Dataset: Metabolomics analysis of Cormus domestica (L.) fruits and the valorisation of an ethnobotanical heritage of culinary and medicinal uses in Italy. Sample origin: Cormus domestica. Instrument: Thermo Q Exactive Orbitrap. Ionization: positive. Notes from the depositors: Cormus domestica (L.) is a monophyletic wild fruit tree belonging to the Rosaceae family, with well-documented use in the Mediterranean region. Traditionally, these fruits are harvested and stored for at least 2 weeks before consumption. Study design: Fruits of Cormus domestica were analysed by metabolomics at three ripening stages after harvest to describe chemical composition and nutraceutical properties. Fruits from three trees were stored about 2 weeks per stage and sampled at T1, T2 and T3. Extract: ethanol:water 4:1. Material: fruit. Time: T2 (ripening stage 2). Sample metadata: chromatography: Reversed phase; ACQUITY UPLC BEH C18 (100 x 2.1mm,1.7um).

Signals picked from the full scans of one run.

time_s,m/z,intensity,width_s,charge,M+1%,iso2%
42,407.0427,4.5e6,4,1,16,-
42,238.0917,3.2e6,4,-,-,-
42,164.0539,2.1e6,11,-,-,-
42,171.0841,1.9e6,4,-,-,-
42,437.9722,1.8e6,5,1,28,-
42,454.0398,1.8e6,5,-,-,-
42,303.0683,1.5e6,7,-,-,-
42,410.0501,1.4e6,6,-,-,-
42,316.0549,1.4e6,4,-,-,-
42,275.0734,1.1e7,6,-,-,-
42,157.0130,6.6e6,5,1,10,-
42,302.0867,1.8e6,6,-,-,-
42,176.0915,1.6e6,6,-,-,-
42,256.1288,1.1e6,4,-,-,-
42,228.0838,2.2e6,6,-,-,-
42,176.0551,1.5e6,12,-,-,-
42,220.0412,1.4e6,6,-,-,-
42,395.0791,1.3e6,12,-,-,-
43,171.0287,2.0e6,7,-,-,-
43,314.1442,2.0e6,7,-,-,-
43,312.1286,1.3e6,10,-,-,-
43,261.0942,8.6e6,13,1,10,-
43,319.0997,8.5e6,6,-,-,-
43,282.2789,7.5e6,6,1,19,-
43,338.1806,6.5e6,6,1,17,-
43,273.0214,5.2e6,6,1,11,-
43,268.0660,3.4e6,5,-,-,-
43,317.0840,3.2e6,19,-,-,-
43,286.0919,2.6e6,7,-,-,-
43,255.2315,1.7e6,15,-,-,-
43,283.2630,1.6e6,34,-,-,-
43,284.1701,1.6e6,9,-,-,-
45,332.1337,1.5e6,5,-,-,-
45,204.1342,1.2e6,4,-,-,-
45,265.0229,1.5e6,21,-,-,-
45,280.9953,1.3e6,15,-,-,-
45,293.0541,1.1e6,19,-,-,-
46,157.0469,6.5e6,9,1,6,-
46,390.1367,1.4e6,8,-,-,-
46,439.1783,9.4e6,5,1,19,4
46,214.0594,1.2e6,11,-,-,-
46,84.9595,1.2e6,20,-,-,-
46,523.1995,1.2e6,5,-,-,-
47,173.0284,1.5e6,16,-,-,-
48,139.0752,1.3e6,18,-,-,-
50,309.0268,1.1e6,16,-,-,-
51,228.0751,1.4e6,4,-,-,-
51,393.1363,1.7e6,15,-,-,-
51,141.0181,1.2e6,38,-,-,-
51,136.0755,2.1e6,7,-,-,-
51,308.0188,1.4e6,17,-,-,-
53,170.0445,4.5e6,11,-,-,-
53,180.1016,3.4e6,6,1,11,-
53,153.0545,1.3e6,20,-,-,-
53,188.0551,6.6e6,12,1,11,-
53,210.0370,6.2e6,11,-,-,-
53,157.0832,2.0e6,11,-,-,-
53,142.0497,1.9e6,12,-,-,-
53,117.0908,1.8e6,14,-,-,-
53,135.1013,1.3e6,14,-,-,-
54,273.0942,1.7e6,18,-,-,-
54,257.0629,2.0e6,7,1,15,-
55,166.0708,3.6e6,9,-,-,-
56,132.9580,1.5e6,16,-,-,-
56,149.0806,3.5e6,12,-,-,-
56,149.0443,3.5e6,13,-,-,-
56,141.9584,1.8e6,14,-,-,-
56,159.0129,1.7e6,17,-,-,-
56,99.0803,1.4e6,37,-,-,-
56,163.9764,3.2e6,14,-,-,-
56,116.9857,1.8e6,18,-,-,-
56,102.9701,1.7e6,17,-,-,-
56,150.9686,1.1e6,16,-,-,-
57,169.0129,1.7e6,6,-,-,-
57,407.1156,1.5e6,6,-,-,-
57,149.9608,1.3e6,13,-,-,-
58,301.0892,5.2e6,17,1,13,-
58,194.0843,1.1e6,13,-,-,-
59,202.9898,2.0e6,9,-,-,-
59,314.1443,1.9e6,8,-,-,-
59,333.1154,1.4e6,18,-,-,-
59,352.0813,1.1e6,5,-,-,-
59,214.0959,1.5e6,5,-,-,-
59,147.0489,1.4e6,5,-,-,-
59,201.0728,1.4e6,25,-,-,-
59,234.0546,2.6e6,8,-,-,-
59,169.0619,2.4e6,6,-,-,-
60,200.0803,2.6e6,8,2,16,-
60,263.1101,1.3e6,14,-,-,-
60,237.0626,1.1e6,8,-,-,-
61,197.9946,2.4e6,9,-,-,-
61,181.1433,1.3e6,7,-,-,-
61,206.1021,6.2e6,12,-,-,-
61,168.0878,1.8e6,5,-,-,-
62,110.0487,4.6e6,8,-,-,-
62,213.0880,2.9e6,7,2,20,-
62,289.0623,2.6e6,8,-,-,-
62,245.0420,1.4e6,7,-,-,-
62,191.0912,7.0e6,12,-,-,-
62,203.0911,4.4e6,12,1,10,-
62,171.0652,3.0e6,5,-,-,-
62,155.0463,3.0e6,9,-,-,-
62,147.0939,1.4e6,7,-,-,-
62,350.0656,1.3e6,7,-,-,-
62,252.1439,2.0e6,15,-,-,-
63,235.0626,5.1e6,8,1,8,-
63,281.0683,5.0e6,8,-,-,-
63,126.0618,1.5e6,8,-,-,-
63,119.0540,6.4e6,8,-,-,-
63,280.0602,5.6e6,8,-,-,-
63,315.1279,5.0e6,7,-,-,-
63,257.0860,2.1e6,8,-,-,-
63,117.0564,2.0e6,8,-,-,-
63,217.1071,1.7e6,8,-,-,-
63,291.0592,1.4e6,8,-,-,-
63,101.0434,1.2e6,7,-,-,-
63,302.0860,1.2e6,7,-,-,-
63,199.9928,1.1e6,9,-,-,-
63,155.5843,2.9e6,8,2,14,-
63,163.0688,1.1e6,8,-,-,-
64,249.1181,2.6e6,8,-,-,-
64,205.1015,2.1e6,8,-,-,-
64,284.1338,1.9e6,8,-,-,-
64,424.2174,1.7e6,5,1,25,-
64,312.1651,1.4e6,10,-,-,-
64,243.0567,1.2e6,8,-,-,-
64,324.0501,1.1e6,9,-,-,-
64,198.9941,5.7e6,9,1,6,56
64,190.0285,2.5e6,8,-,-,-
64,283.0685,2.0e6,8,-,-,-
64,567.2257,2.0e6,7,1,25,-
64,251.1068,1.7e6,8,-,-,-
64,265.0957,6.7e6,9,1,11,-
65,183.0778,1.4e6,4,-,-,-
65,175.0276,8.7e6,10,1,5,-
65,190.9999,4.7e6,10,-,-,-
65,193.0383,1.8e6,9,-,-,-
65,138.0436,1.3e6,4,-,-,-
65,159.0500,1.2e6,10,-,-,-
65,199.0443,1.2e6,5,-,-,-
66,234.1333,6.6e6,9,1,14,-
66,222.0183,1.2e6,4,-,-,-
67,293.1229,4.7e6,9,1,13,-
67,331.0787,2.7e6,13,1,14,-
68,607.2205,5.4e6,5,1,26,7
69,124.0756,1.1e6,8,-,-,-
69,294.1545,4.7e6,13,1,14,-
70,139.0387,1.4e6,5,-,-,-
70,152.0704,3.0e6,6,-,-,-
70,224.1126,6.7e6,12,-,-,-
71,170.0502,1.5e6,9,-,-,-
72,164.0916,1.3e6,9,-,-,-
72,399.1258,1.3e6,5,-,-,-
72,333.0789,2.1e6,6,-,-,-
73,115.0389,1.1e7,1,-,-,-
76,130.0497,3.0e6,12,-,-,-
76,212.0527,2.0e6,12,-,-,-
76,320.1337,1.4e6,13,-,-,-
78,202.1072,2.1e6,9,-,-,-
78,291.0839,1.4e6,10,-,-,-
79,270.1545,2.4e6,10,-,-,-
79,298.1859,2.1e6,10,1,16,-
79,253.1280,2.5e6,11,-,-,-
80,188.1279,3.9e6,18,1,12,-
82,153.0520,8.1e6,14,-,-,-
83,148.0966,1.4e6,14,-,-,-
84,173.0779,2.2e6,17,-,-,-
85,190.1436,1.5e6,12,-,-,-
85,303.0685,1.5e6,7,-,-,-
85,169.0496,1.2e6,7,-,-,-
85,233.0654,1.0e7,16,1,10,-
85,289.0319,2.1e6,16,1,11,-
85,263.0760,1.8e6,8,-,-,-
85,296.1339,1.5e6,9,-,-,-
86,274.0613,4.4e6,16,-,-,-
86,251.0759,3.0e6,9,1,10,-
88,325.0892,4.6e6,5,1,14,-
89,115.0389,9.5e6,3,-,-,-
92,303.1049,1.2e6,8,1,15,-
92,197.0418,1.2e6,6,-,-,-
92,139.0388,2.9e6,20,1,9,-
92,287.1100,1.8e6,10,1,10,-
92,257.0993,1.1e6,14,-,-,-
93,323.0736,1.5e6,7,1,16,-
93,123.0996,4.4e6,8,1,4,-
94,115.0389,9.8e6,9,-,-,-
94,119.0702,1.2e6,13,-,-,-
95,265.0230,2.0e6,96,-,-,-
95,120.9807,1.5e6,31,-,-,-
97,185.0783,7.5e6,12,-,-,-
97,87.0803,4.2e6,11,-,-,-
99,201.1095,3.3e6,8,1,8,-
100,141.9585,4.0e6,98,-,-,-
102,113.9636,1.6e6,97,-,-,-
102,280.9955,2.1e6,75,-,-,-
104,261.0943,2.6e6,15,-,-,-
105,115.0389,8.7e6,9,-,-,-
106,245.1358,2.6e6,24,-,-,-
107,150.9687,2.5e6,102,-,-,-
107,159.9690,1.8e6,98,-,-,-
